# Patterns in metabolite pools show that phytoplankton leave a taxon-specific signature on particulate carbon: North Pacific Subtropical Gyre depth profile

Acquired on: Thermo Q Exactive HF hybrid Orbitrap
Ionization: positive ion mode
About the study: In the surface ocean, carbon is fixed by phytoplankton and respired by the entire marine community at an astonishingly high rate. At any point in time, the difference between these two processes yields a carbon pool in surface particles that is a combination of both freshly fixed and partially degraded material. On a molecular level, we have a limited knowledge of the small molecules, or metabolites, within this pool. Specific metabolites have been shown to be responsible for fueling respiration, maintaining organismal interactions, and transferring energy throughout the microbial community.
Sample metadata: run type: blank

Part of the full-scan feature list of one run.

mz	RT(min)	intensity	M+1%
230.248	9.06	5.2e4	-
299.201	9.07	7.7e4	-
434.254	9.07	5.1e4	-
417.227	9.07	2.4e5	27
253.180	9.07	6.2e4	-
403.248	9.07	4.8e4	-
329.005	9.09	1.1e5	-
327.008	9.09	1.0e5	-
301.285	9.10	2.1e5	16
156.991	9.10	1.2e5	-
272.222	9.10	6.9e4	-
433.223	9.10	4.8e4	-
421.318	9.12	1.1e5	26
387.217	9.12	1.0e5	-
404.228	9.12	6.1e4	-
376.260	9.12	1.6e5	22
393.286	9.12	1.3e5	26
317.175	9.12	6.9e4	28
107.086	9.12	6.6e4	-
368.244	9.13	4.5e5	22
351.217	9.13	4.4e5	20
373.199	9.13	2.1e5	20
333.206	9.13	1.5e5	21
305.211	9.13	1.4e5	22
167.107	9.13	1.3e5	-
396.275	9.13	1.1e5	23
301.201	9.13	6.7e4	-
199.988	9.13	4.4e5	-
498.328	9.13	1.2e5	29
156.991	9.13	1.1e5	-
136.062	9.14	3.2e5	-
141.047	9.14	1.8e5	-
127.039	9.14	8.8e4	-
318.228	9.14	4.8e4	-
356.222	9.15	8.8e4	35
156.991	9.16	1.1e5	-
329.175	9.16	8.0e4	21
287.164	9.17	1.5e5	18
199.988	9.18	4.1e5	5
353.233	9.20	4.8e4	-
370.259	9.20	5.7e4	-
289.176	9.21	4.6e4	-
417.228	9.21	4.3e5	23
353.211	9.21	9.9e4	23
371.222	9.21	9.7e4	23
399.217	9.21	7.2e4	32
288.254	9.21	5.1e4	-
429.228	9.21	4.9e4	-
199.988	9.22	4.2e5	-
323.204	9.24	4.9e4	-
386.236	9.24	6.2e4	25
618.328	9.26	1.1e5	39
623.283	9.26	9.9e4	37
335.222	9.26	8.3e4	18
601.301	9.26	5.0e4	35
271.191	9.27	5.7e4	-
287.201	9.28	4.7e4	-
351.217	9.28	3.8e5	21
373.199	9.28	1.1e5	27
396.275	9.28	5.9e4	-
333.206	9.29	4.8e5	19
368.243	9.29	1.4e5	21
156.991	9.29	1.1e5	-
305.211	9.29	8.4e4	-
199.988	9.30	4.2e5	-
447.238	9.30	4.8e4	22
141.047	9.31	5.4e4	-
436.270	9.35	2.8e5	26
401.233	9.35	1.6e5	26
460.195	9.35	1.0e5	29
441.225	9.35	5.3e4	-
373.238	9.35	5.1e4	25
290.639	9.36	6.4e4	-
476.167	9.36	5.9e4	27
498.307	9.37	7.0e4	26
463.269	9.37	5.8e4	27
141.047	9.38	5.2e4	-
416.268	9.38	9.8e4	21
319.285	9.38	7.7e4	-
399.242	9.38	5.2e4	-
421.224	9.38	5.2e4	-
243.196	9.38	5.2e4	-
327.217	9.39	4.7e4	-
345.227	9.39	1.7e5	19
156.991	9.40	1.1e5	-
445.259	9.41	5.0e4	35
460.294	9.42	1.2e5	24
465.250	9.42	5.7e4	-
363.311	9.42	4.9e4	-
443.268	9.42	4.8e4	-
313.180	9.44	7.0e4	23
301.180	9.45	2.8e5	20
331.191	9.45	9.5e4	24
327.158	9.45	5.2e4	-
504.321	9.46	8.7e4	23
429.319	9.46	4.9e4	-
288.290	9.47	1.1e5	19
317.175	9.47	5.2e4	-
355.227	9.47	1.6e5	27
327.232	9.48	8.4e4	27
199.988	9.49	3.9e5	-
548.347	9.49	5.1e4	-
467.301	9.51	1.1e5	29
484.328	9.51	8.4e4	26
385.238	9.51	4.8e4	-
95.050	9.52	2.1e5	-
136.062	9.52	1.1e5	-
141.047	9.52	6.9e4	-
156.991	9.52	1.8e5	-
298.625	9.52	8.1e4	31
401.233	9.53	3.6e5	27
290.638	9.53	1.9e5	31
373.238	9.53	1.3e5	23
442.259	9.53	7.7e4	-
199.988	9.54	4.2e5	-
371.222	9.54	6.5e4	22
403.248	9.54	5.4e4	-
417.228	9.54	1.2e5	25
383.222	9.54	9.3e4	28
434.254	9.54	6.6e4	24
352.306	9.55	4.7e4	-
315.196	9.56	8.3e4	21
367.210	9.57	1.6e5	18
345.228	9.58	5.5e5	19
327.217	9.58	1.1e5	17
362.254	9.58	7.7e4	20
297.243	9.59	8.3e4	16
331.191	9.60	1.8e5	21
405.264	9.60	5.1e4	-
288.290	9.60	7.6e4	-
436.270	9.60	4.6e4	25
556.370	9.62	5.8e4	31
297.185	9.63	8.9e4	26
433.259	9.63	4.7e4	-
156.991	9.64	1.1e5	-
431.243	9.65	8.8e4	29
304.285	9.65	7.2e4	-
484.328	9.65	7.1e4	35
467.301	9.65	7.0e4	33
389.233	9.65	1.2e5	29
132.531	9.66	4.9e5	-
164.067	9.66	4.4e5	12
112.018	9.66	4.0e5	-
171.993	9.66	3.6e5	-
139.988	9.66	3.5e5	-
181.015	9.66	2.7e5	-
158.986	9.66	2.5e5	-
151.035	9.66	1.3e5	-
198.017	9.66	1.3e5	-
132.035	9.66	1.2e5	-
141.984	9.66	1.1e5	-
183.010	9.66	8.7e4	-
184.986	9.66	8.7e4	-
111.522	9.66	7.5e4	-
207.018	9.66	6.1e4	-
133.530	9.66	5.6e4	-
111.520	9.66	5.2e4	-
226.012	9.66	4.9e4	-
158.962	9.67	1.2e5	-
197.993	9.67	5.5e4	-
186.956	9.67	5.1e4	-
419.243	9.69	2.5e5	26
436.270	9.69	2.0e5	24
355.227	9.69	1.6e5	29
442.259	9.69	7.3e4	25
327.232	9.69	5.1e4	-
373.238	9.69	5.1e4	24
325.201	9.71	5.0e4	-
335.222	9.73	1.4e5	20
301.180	9.73	9.5e4	23
149.060	9.73	7.8e4	-
353.233	9.73	7.4e4	18
308.280	9.73	4.6e4	-
230.248	9.75	3.1e5	14
304.285	9.77	1.0e5	21
315.196	9.78	3.4e5	20
333.206	9.78	9.9e4	21
317.211	9.79	2.1e5	21
359.243	9.79	1.1e5	20
285.206	9.79	5.1e4	-
299.201	9.79	4.6e4	-
433.259	9.79	7.1e4	38
652.370	9.80	4.8e4	52
358.238	9.80	1.3e5	-
291.253	9.82	6.9e4	16
156.991	9.82	1.2e5	-
308.280	9.82	7.7e4	-
317.269	9.82	6.1e4	-
299.258	9.83	1.8e5	23
281.248	9.83	6.3e4	-
199.988	9.84	4.0e5	-
403.248	9.85	1.7e5	24
204.139	9.86	5.0e5	12
219.174	9.86	4.7e4	-
401.233	9.87	8.7e4	27
436.270	9.87	7.8e4	25
355.227	9.87	4.9e4	-
199.988	9.88	4.1e5	-
419.243	9.88	6.9e4	-
418.259	9.88	5.5e4	-
200.201	9.89	7.3e4	-
313.180	9.91	2.2e5	19
431.243	9.91	1.6e5	27
292.140	9.93	5.5e4	-
156.991	9.94	1.1e5	-
447.238	9.94	4.6e4	30
233.154	9.96	1.8e5	14
199.988	9.97	4.3e5	-
419.243	9.97	1.1e5	30
476.265	9.97	4.6e4	-
274.036	9.99	5.4e4	-
238.615	10.02	9.6e4	32
199.988	10.02	4.2e5	-
614.412	10.03	4.8e4	39
431.243	10.03	3.7e5	27
413.233	10.03	4.7e4	32
401.233	10.04	3.5e5	25
297.646	10.04	1.1e5	39
415.248	10.04	8.2e4	26
355.227	10.04	5.9e4	-
327.232	10.04	5.9e4	22
373.238	10.05	1.4e5	25
455.241	10.05	1.2e5	28
277.133	10.05	8.7e4	25
442.259	10.05	8.6e4	32
305.633	10.05	7.0e4	49
156.991	10.06	1.2e5	-
199.988	10.06	4.7e5	-
306.248	10.08	8.2e4	28
156.991	10.08	1.3e5	-
255.232	10.12	1.9e5	18
335.222	10.12	6.4e4	18
398.227	10.16	7.7e4	-
259.166	10.16	6.7e4	-
331.227	10.16	9.3e4	25
329.233	10.16	5.3e4	20
355.227	10.19	9.3e4	21
450.286	10.19	1.8e5	30
431.280	10.19	6.3e4	35
214.253	10.19	6.2e4	-
466.317	10.19	5.4e4	34
373.238	10.19	5.3e4	-
373.259	10.21	1.2e5	21
365.233	10.21	8.5e4	18
395.241	10.21	6.6e4	19
487.306	10.22	1.1e5	28
319.227	10.23	1.2e5	18
277.180	10.24	4.6e5	17
373.201	10.24	1.9e5	27
221.117	10.24	7.1e4	-
327.232	10.24	5.7e4	-
297.646	10.25	3.3e5	33
285.119	10.25	2.8e5	39
306.248	10.25	2.0e5	22
277.133	10.25	1.8e5	29
387.253	10.25	1.2e5	22
305.633	10.25	8.0e4	31
401.233	10.25	6.9e4	26
305.242	10.25	5.5e4	-
451.289	10.25	5.0e4	-
95.050	10.26	1.2e5	-
439.267	10.26	4.9e4	-
94.546	10.26	6.0e4	-
403.248	10.27	9.7e4	29
399.251	10.28	3.9e5	21
388.251	10.28	4.6e4	-
431.280	10.30	4.9e4	35
322.296	10.30	2.2e5	18
305.269	10.30	2.0e5	22
261.243	10.30	1.7e5	17
156.991	10.30	1.2e5	-
327.251	10.30	7.2e4	23
283.224	10.30	4.9e4	-
199.988	10.31	4.9e5	-
278.269	10.31	5.0e4	-
505.317	10.33	2.3e5	33
419.280	10.33	1.3e5	28
522.344	10.33	7.3e4	34
156.991	10.33	1.3e5	-
487.306	10.33	7.9e4	33
163.076	10.33	7.4e4	-
365.136	10.33	7.2e4	23
343.154	10.33	5.3e4	-
306.248	10.36	4.3e5	22
293.175	10.37	9.1e4	20
390.285	10.38	6.0e4	-
355.248	10.38	5.6e4	-
312.254	10.38	4.6e4	-
373.259	10.38	3.1e5	22
395.241	10.38	2.4e5	21
672.454	10.38	4.8e4	40
319.227	10.39	9.0e4	20
271.227	10.39	2.6e5	-
355.227	10.40	8.4e4	27
347.274	10.40	7.9e4	22
277.133	10.40	6.8e4	34
347.226	10.40	5.0e4	-
466.317	10.40	5.0e4	38
415.248	10.41	4.7e5	28
455.241	10.41	1.8e5	26
478.317	10.41	1.0e5	30
425.230	10.41	5.6e4	-
385.238	10.41	5.5e4	-
369.243	10.41	5.1e4	32
403.248	10.41	1.7e5	-
322.243	10.44	1.3e5	-
393.264	10.44	9.7e4	25
199.988	10.44	5.3e5	-
219.175	10.44	2.3e5	15
343.227	10.45	3.5e5	22
249.185	10.45	3.5e5	16
123.551	10.51	6.2e4	-
94.546	10.51	5.9e4	-
216.630	10.51	4.6e4	-
271.227	10.52	3.4e5	16
253.216	10.52	2.9e5	18
136.062	10.52	2.0e5	-
151.035	10.52	1.0e5	-
141.047	10.52	9.5e4	-
235.206	10.52	9.5e4	-
127.039	10.52	9.2e4	-
143.034	10.52	5.6e4	-
249.134	10.52	5.3e4	-
387.274	10.53	5.0e4	-
95.050	10.54	7.6e4	-
327.078	10.55	2.5e5	19
336.275	10.55	5.8e4	-
372.136	10.55	5.2e4	-
332.263	10.56	4.7e4	-
450.286	10.57	5.1e4	-
380.337	10.59	5.3e4	-
375.253	10.59	6.0e4	-
310.276	10.60	6.0e4	-
304.232	10.62	1.2e5	24
322.243	10.63	4.4e5	22
163.075	10.63	4.2e5	9
95.050	10.63	7.9e4	-
173.030	10.64	1.4e5	-
344.158	10.64	6.1e4	-
173.079	10.64	5.4e4	-
156.991	10.65	1.4e5	-
303.884	10.65	8.3e4	-
373.238	10.65	1.1e5	31
111.021	10.66	4.2e5	-
648.714	10.66	9.7e4	22
190.983	10.66	7.0e4	-
646.717	10.66	6.8e4	28
170.469	10.66	6.5e4	-
365.136	10.66	4.2e5	21
343.154	10.66	2.8e5	-
388.212	10.66	2.4e5	26
360.181	10.66	1.8e5	21
105.034	10.66	5.9e4	-
349.162	10.67	2.3e5	21
306.248	10.68	1.3e5	17
124.544	10.69	2.5e5	-
311.283	10.71	1.0e5	20
730.496	10.71	4.9e4	43
332.264	10.72	1.5e5	-
136.062	10.72	1.3e5	-
310.276	10.72	8.4e4	-
277.180	10.72	8.1e4	-
430.889	10.72	7.9e4	-
141.047	10.72	7.6e4	-
432.886	10.72	6.4e4	-
127.039	10.72	4.8e4	-
95.050	10.74	8.6e4	-
336.311	10.74	6.8e4	20
319.285	10.75	6.8e4	-
303.884	10.76	1.2e5	-
156.991	10.77	1.5e5	-
275.258	10.77	5.9e4	-
194.022	10.77	1.2e5	-
95.044	10.77	8.8e4	-
110.521	10.78	2.6e5	-
198.011	10.78	7.8e4	-
94.547	10.80	5.1e4	-
321.243	10.80	4.9e4	-
123.046	10.80	2.0e5	-
306.248	10.82	1.2e5	22
324.258	10.83	6.2e4	-
195.123	10.84	1.1e5	-
373.290	10.84	8.1e4	25
327.278	10.85	5.1e4	-
94.546	10.86	6.2e4	-
326.270	10.86	5.8e4	-
332.263	10.87	2.8e5	22
195.123	10.89	1.2e5	-
401.290	10.92	5.8e4	-
219.175	10.93	6.7e4	18
283.263	10.94	1.8e5	18
190.050	10.94	1.2e5	-
482.406	10.94	9.7e4	26
205.086	10.94	4.9e4	-
149.024	10.94	4.0e5	8
358.202	10.94	2.7e5	22
335.126	10.94	1.9e5	25
91.055	10.94	1.9e5	-
319.152	10.94	1.3e5	20
147.031	10.94	8.2e4	-
